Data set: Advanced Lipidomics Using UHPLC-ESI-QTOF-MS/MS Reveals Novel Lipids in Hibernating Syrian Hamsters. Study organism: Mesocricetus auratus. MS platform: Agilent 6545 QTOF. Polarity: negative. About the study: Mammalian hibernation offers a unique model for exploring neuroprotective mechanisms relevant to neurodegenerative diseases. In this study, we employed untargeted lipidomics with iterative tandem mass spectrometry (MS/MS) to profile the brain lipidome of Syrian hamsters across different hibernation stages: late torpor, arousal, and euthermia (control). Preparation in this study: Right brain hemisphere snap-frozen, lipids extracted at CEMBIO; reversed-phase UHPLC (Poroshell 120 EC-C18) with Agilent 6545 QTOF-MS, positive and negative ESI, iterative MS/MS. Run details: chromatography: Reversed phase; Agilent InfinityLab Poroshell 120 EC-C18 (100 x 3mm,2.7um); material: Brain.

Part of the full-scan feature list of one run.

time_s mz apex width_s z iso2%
800 813.729 9.3e2 3 1 -
800 862.786 2.9e3 3 1 19
800 157.123 8.1e2 4 - -
800 865.760 6.9e2 4 1 -
801 1038.891 7.3e2 5 1 -
802 888.801 1.6e3 5 1 -
802 715.018 7.5e2 25 - -
802 271.227 6.3e2 19 - -
803 1064.906 9.4e2 7 1 43
803 904.843 1.0e3 4 1 -
806 93.034 6.4e2 4 - -
807 131.034 7.1e2 4 - -
808 78.919 5.9e2 4 - -
808 83.930 7.3e2 27 - -
809 892.832 6.2e2 9 1 -
809 509.020 7.2e2 50 - -
809 898.964 6.0e2 4 - -
810 551.009 1.4e3 5 - -
810 482.312 6.7e2 2 - -
811 780.744 1.3e3 7 1 -
811 608.993 1.1e3 90 - -
811 605.022 7.7e2 14 - -
812 824.769 9.7e2 7 1 -
813 304.046 7.6e2 9 - -
814 752.570 9.5e2 9 - -
814 792.744 7.3e2 8 1 -
814 87.045 6.7e2 10 - -
814 605.036 6.4e2 1 - -
815 1090.922 7.5e2 7 - -
815 549.560 1.2e3 7 1 -
815 482.321 8.2e2 27 - -
815 537.029 6.6e2 42 - -
816 294.180 6.6e2 16 - -
816 253.217 8.0e2 3 - -
816 482.298 7.8e2 15 - -
817 341.199 6.4e2 25 - -
818 905.828 1.3e3 6 1 -
819 483.304 6.2e2 8 - -
820 353.202 5.8e2 15 - -
821 900.944 6.3e2 28 - -
821 605.020 7.7e2 7 - -
822 119.946 6.1e2 12 - -
822 224.023 7.6e2 5 - -
822 313.167 6.0e2 11 - -
823 292.202 7.0e2 4 - -
823 331.036 6.1e2 7 - -
823 893.792 8.3e2 4 - -
824 890.817 3.0e3 4 1 26
824 795.763 1.3e3 5 1 -
825 894.795 6.2e2 3 - -
825 794.759 2.0e3 7 - -
825 1053.885 1.1e3 5 1 -
825 838.786 1.2e3 8 1 -
826 605.027 8.1e2 7 - -
826 430.017 6.2e2 3 - -
827 715.018 7.1e2 30 - -
828 778.602 6.1e2 5 - -
828 932.875 6.3e2 7 - -
829 482.298 6.7e2 14 - -
829 633.019 1.1e3 30 - -
830 269.212 9.8e2 6 - -
831 441.033 2.5e3 331 - -
831 312.171 1.9e3 281 - -
831 563.576 8.3e2 7 1 -
832 892.832 6.6e2 5 - -
832 920.864 7.6e2 7 1 -
833 936.858 6.4e2 7 - -
834 227.201 1.5e3 49 - -
835 471.002 6.2e2 11 - -
835 778.599 6.9e2 5 - -
835 472.002 6.2e2 37 - -
835 313.164 5.9e2 3 - -
837 633.019 1.2e3 10 - -
837 185.081 7.3e2 12 - -
837 242.176 6.2e2 14 - -
838 565.024 1.7e3 303 - -
838 299.258 7.5e2 7 - -
839 509.021 5.9e2 32 - -
839 808.775 8.2e2 7 - -
840 341.198 6.5e2 11 - -
840 820.776 6.3e2 10 - -
841 551.026 2.0e3 84 - -
842 633.020 1.1e3 4 - -
842 122.969 1.3e3 46 - -
842 715.019 7.3e2 30 - -
842 205.159 6.1e2 43 - -
846 399.023 8.3e2 17 - -
846 934.870 7.1e2 9 - -
847 933.859 7.9e2 9 - -
847 482.297 6.0e2 7 - -
848 839.026 5.9e2 30 - -
848 611.276 6.1e2 35 - -
849 900.943 6.3e2 42 - -
849 619.032 6.9e2 10 - -
849 896.985 6.9e2 63 - -
849 699.477 6.8e2 11 - -
850 717.587 3.6e3 144 - -
850 341.199 6.6e2 17 - -
852 297.152 2.6e3 343 - -
852 93.034 7.5e2 3 - -
852 118.040 6.3e2 12 - -
852 482.320 7.4e2 33 - -
852 918.849 6.1e2 4 - -
853 482.298 6.7e2 11 - -
854 277.028 1.3e3 168 - -
855 823.794 6.5e2 10 - -
855 822.791 1.2e3 7 - -
855 774.969 1.1e3 114 - -
855 778.594 6.6e2 3 - -
856 413.037 7.8e2 3 - -
857 101.934 3.8e3 338 - -
857 690.998 9.0e2 36 - -
857 610.968 6.0e2 40 - -
858 955.969 7.6e2 3 - -
859 236.078 3.1e3 361 - -
860 288.030 6.0e2 44 - -
860 131.034 6.5e2 16 - -
860 773.007 6.3e2 31 - -
860 605.021 8.1e2 51 - -
861 633.018 1.3e3 79 - -
861 171.102 1.1e3 10 - -
861 319.015 6.8e2 16 - -
861 938.991 6.4e2 54 - -
861 509.015 7.6e2 1 - -
861 130.943 6.1e2 10 - -
861 948.894 5.9e2 8 - -
863 143.021 6.6e2 11 - -
863 337.204 7.0e2 6 - -
864 605.027 6.5e2 2 - -
864 964.890 6.4e2 9 1 -
864 120.923 6.5e2 2 - -
866 403.264 9.2e2 58 - -
868 341.201 5.9e2 4 - -
869 729.027 9.1e2 46 - -
870 121.029 1.0e3 11 - -
870 257.239 1.5e3 95 - -
870 353.203 6.5e2 28 - -
872 482.298 6.0e2 16 - -
873 715.018 6.5e2 11 - -
873 389.290 5.9e2 29 - -
874 938.989 6.9e2 36 - -
875 313.167 6.6e2 13 - -
875 451.451 6.4e2 7 - -
878 610.968 7.3e2 10 - -
879 116.972 2.4e3 331 - -
879 647.027 1.6e3 269 - -
880 319.015 6.8e2 18 - -
880 940.954 6.1e2 4 - -
881 419.238 8.5e2 15 - -
883 551.021 1.5e3 2 - -
884 102.932 1.2e3 120 - -
884 306.995 6.1e2 2 - -
885 390.000 7.1e2 3 - -
885 131.034 6.6e2 15 - -
885 551.025 1.9e3 32 - -
886 482.321 7.1e2 16 - -
886 341.198 6.4e2 18 - -
887 690.998 8.1e2 27 - -
888 771.017 1.1e3 272 - -
888 895.009 6.9e2 51 - -
890 327.182 7.5e2 26 - -
891 353.203 7.1e2 4 - -
893 121.029 9.1e2 1 - -
893 437.435 6.5e2 38 - -
893 523.013 6.3e2 3 - -
893 119.946 6.8e2 11 - -
894 313.167 6.9e2 15 - -
894 341.269 6.0e2 3 - -
895 687.023 6.3e2 51 - -
895 427.018 1.6e3 162 - -
896 253.082 8.0e2 8 - -
897 312.298 6.1e2 10 - -
897 605.020 6.2e2 7 - -
897 938.984 6.5e2 3 - -
898 605.026 6.8e2 6 - -
898 482.298 5.9e2 4 - -
899 900.944 6.5e2 48 - -
902 348.014 6.5e2 7 - -
902 605.020 7.5e2 4 - -
902 271.227 6.1e2 13 - -
903 171.102 1.0e3 8 - -
903 298.156 8.0e2 4 - -
903 938.989 6.1e2 7 - -
905 690.998 7.7e2 10 - -
906 326.187 2.2e3 337 - -
906 983.019 1.3e3 7 - -
906 1071.894 1.1e3 5 1 -
906 482.320 6.5e2 6 - -
906 1134.889 6.3e2 6 1 50
909 280.978 5.8e2 21 - -
910 120.040 5.9e2 4 - -
910 84.028 6.4e2 6 - -
911 130.943 6.7e2 6 - -
913 551.009 1.7e3 2 - -
915 171.139 7.4e2 7 - -
916 327.182 7.2e2 7 - -
916 146.965 1.4e3 36 - -
916 690.998 8.6e2 12 - -
916 605.024 6.4e2 5 - -
916 482.298 6.0e2 9 - -
918 898.962 6.1e2 25 - -
920 305.057 6.1e2 3 - -
920 495.040 6.7e2 20 - -
920 605.022 6.7e2 9 - -
920 78.919 6.0e2 6 - -
920 80.917 7.9e2 2 - -
921 288.029 6.2e2 13 - -
922 353.201 6.6e2 12 - -
922 118.040 6.2e2 2 - -
922 93.034 6.2e2 17 - -
922 982.995 2.1e3 206 - -
923 119.946 6.0e2 47 - -
924 455.027 6.2e2 9 - -
924 280.978 6.0e2 14 - -
924 89.024 9.0e2 9 - -
924 551.009 1.7e3 1 - -
925 489.190 6.0e2 77 - -
926 523.034 1.3e3 46 - -
927 773.006 6.0e2 33 - -
928 115.920 2.8e3 206 - -
928 157.123 6.4e2 8 - -
929 551.024 2.1e3 3 - -
930 242.176 5.9e2 5 - -
932 294.180 6.5e2 7 - -
932 691.004 6.4e2 2 - -
933 353.202 5.9e2 12 - -
934 322.967 8.7e2 24 - -
935 183.102 1.2e3 8 - -
935 900.942 6.4e2 26 - -
935 605.022 7.3e2 26 - -
936 715.973 6.3e2 42 - -
936 896.984 7.4e2 93 - -
939 118.969 9.8e2 17 - -
942 509.020 8.1e2 11 - -
943 421.202 7.9e2 17 - -
943 185.081 8.3e2 6 - -
944 482.321 7.5e2 35 - -
944 938.989 7.3e2 73 - -
945 87.045 7.0e2 2 - -
945 83.930 7.8e2 11 - -
950 253.217 6.9e2 7 - -
951 472.003 7.4e2 8 - -
952 143.021 6.9e2 3 - -
952 715.018 8.1e2 83 - -
955 605.021 6.5e2 8 - -
955 983.993 6.8e2 9 - -
956 446.963 6.6e2 13 - -
956 611.276 6.2e2 48 - -
956 130.943 6.2e2 24 - -
956 353.201 6.2e2 8 - -
957 729.027 9.4e2 144 - -
960 265.147 1.9e3 338 - -
960 199.006 5.9e2 7 - -
961 451.451 6.6e2 9 - -
961 327.179 6.3e2 2 - -
961 605.017 6.7e2 6 - -
962 280.977 6.2e2 10 - -
963 551.025 2.0e3 41 - -
964 313.166 6.5e2 13 - -
966 446.964 6.4e2 4 - -
966 482.320 7.6e2 6 - -
967 341.198 6.6e2 25 - -
967 213.185 6.1e2 23 - -
968 309.173 1.2e3 14 - -
968 595.995 7.3e2 5 - -
969 142.020 2.3e3 321 - -
969 130.944 7.8e2 10 - -
971 331.036 5.9e2 13 - -
971 773.005 6.4e2 14 - -
972 509.020 8.0e2 2 - -
972 393.171 9.6e2 4 - -
973 340.203 1.9e3 323 - -
973 715.020 6.5e2 12 - -
974 778.590 6.0e2 22 - -
975 253.216 6.6e2 33 - -
975 93.034 6.1e2 18 - -
976 298.156 6.9e2 11 - -
976 171.138 6.0e2 4 - -
977 292.202 6.7e2 12 - -
978 633.018 1.3e3 74 - -
978 143.021 6.0e2 22 - -
979 813.007 9.5e2 51 - -
979 868.002 6.1e2 21 - -
979 481.025 5.9e2 7 - -
981 305.057 6.4e2 3 - -
981 388.029 1.3e3 26 - -
982 551.027 1.9e3 18 - -
982 482.321 6.2e2 12 - -
983 853.001 6.1e2 6 - -
985 353.202 6.9e2 13 - -
988 288.030 6.4e2 23 - -
988 1079.976 6.1e2 72 - -
989 240.968 7.1e2 11 - -
989 407.187 1.0e3 90 - -
990 157.123 7.1e2 6 - -
991 446.961 6.3e2 6 - -
991 313.166 6.3e2 27 - -
992 306.026 8.9e2 80 - -
993 282.955 6.3e2 3 - -
994 605.021 7.6e2 27 - -
994 1004.025 6.1e2 24 - -
996 93.034 6.0e2 16 - -
999 353.202 6.0e2 31 - -
1000 512.020 1.2e3 129 - -
1000 482.298 5.9e2 10 - -
1000 313.164 6.5e2 2 - -
1001 113.022 9.7e2 1 - -
1001 359.030 1.9e3 336 - -
1001 312.298 5.9e2 13 - -
1002 715.019 8.9e2 31 - -
1003 270.251 6.8e2 4 - -
1004 390.000 6.7e2 41 - -
1004 444.984 1.0e3 69 - -
1005 689.015 8.2e2 24 - -
1005 362.981 9.0e2 59 - -
1006 327.182 7.1e2 23 - -
1006 446.963 6.2e2 9 - -
1007 482.321 6.0e2 10 - -
1007 997.012 1.1e3 309 - -
1009 313.165 6.4e2 2 - -
1010 485.002 8.4e2 38 - -
1011 171.138 5.9e2 18 - -
1012 551.022 1.7e3 2 - -
1014 341.198 6.7e2 5 - -
1016 199.170 8.2e2 6 - -
1016 528.964 6.1e2 29 - -
1017 337.204 7.1e2 2 - -
1018 483.022 1.7e3 335 - -
1018 93.034 5.9e2 1 - -
1019 292.203 6.2e2 8 - -
1020 1023.975 6.5e2 7 - -
1021 402.999 8.0e2 21 - -
1021 523.034 1.3e3 93 - -
1021 119.946 6.6e2 21 - -
1021 185.154 7.6e2 8 - -
1021 900.942 6.7e2 57 - -
1021 242.176 6.2e2 31 - -
1021 327.186 5.9e2 2 - -
1022 551.025 2.0e3 51 - -
1024 715.019 7.7e2 15 - -
1024 537.029 7.0e2 13 - -
1026 313.166 6.8e2 3 - -
1026 773.007 6.1e2 11 - -
1027 305.057 5.9e2 4 - -
1028 131.034 6.2e2 21 - -
1028 446.963 6.4e2 10 - -
1029 471.002 6.3e2 10 - -
1029 143.021 7.0e2 28 - -
1030 529.272 7.5e2 7 - -
1030 896.985 7.1e2 68 - -
1032 313.167 6.4e2 10 - -
1032 132.923 1.6e3 16 - -
1032 280.977 7.8e2 5 - -
1032 353.203 6.8e2 10 - -
1033 605.028 6.1e2 4 - -
1034 345.015 1.8e3 194 - -
1034 605.022 8.5e2 20 - -
1035 509.020 6.4e2 24 - -
1039 118.969 9.2e2 12 - -
1040 605.017 6.2e2 2 - -
1041 341.269 6.8e2 7 - -
1041 513.991 8.4e2 11 - -
1042 551.009 1.8e3 3 - -
1042 240.968 7.5e2 33 - -
1042 327.182 7.2e2 37 - -
1043 467.410 7.4e2 9 - -
1044 690.998 8.7e2 56 - -
1046 816.959 9.6e2 86 - -
1046 860.923 6.3e2 64 - -
1047 237.080 6.7e2 20 - -
1047 650.978 9.4e2 84 - -
1047 605.021 7.1e2 7 - -
1048 622.984 6.2e2 2 - -
1049 389.290 5.9e2 74 - -
1049 353.202 6.8e2 22 - -
1050 692.968 8.2e2 60 - -
1050 119.946 7.4e2 12 - -
1050 101.002 8.0e2 11 - -
1052 732.982 9.5e2 49 - -
1052 305.057 5.9e2 7 - -
1052 551.026 1.9e3 19 - -
1053 232.170 7.3e2 1 - -
1053 526.989 1.1e3 116 - -
1054 898.963 8.7e2 4 - -
1055 776.961 5.9e2 28 - -
1057 221.154 7.0e2 2 - -
1057 130.943 6.5e2 16 - -
1058 568.975 1.2e3 63 - -
1059 253.217 7.6e2 3 - -
1060 493.338 6.1e2 27 - -
1060 773.011 6.0e2 9 - -
1060 282.952 6.0e2 7 - -
1060 605.021 8.0e2 26 - -
1061 265.007 1.2e3 119 - -
1062 242.176 6.8e2 14 - -
1063 98.939 1.9e3 12 - -
1063 241.217 1.7e3 35 - -
1063 486.973 1.1e3 61 - -
1063 306.218 6.4e2 36 - -
1063 982.995 2.1e3 121 - -
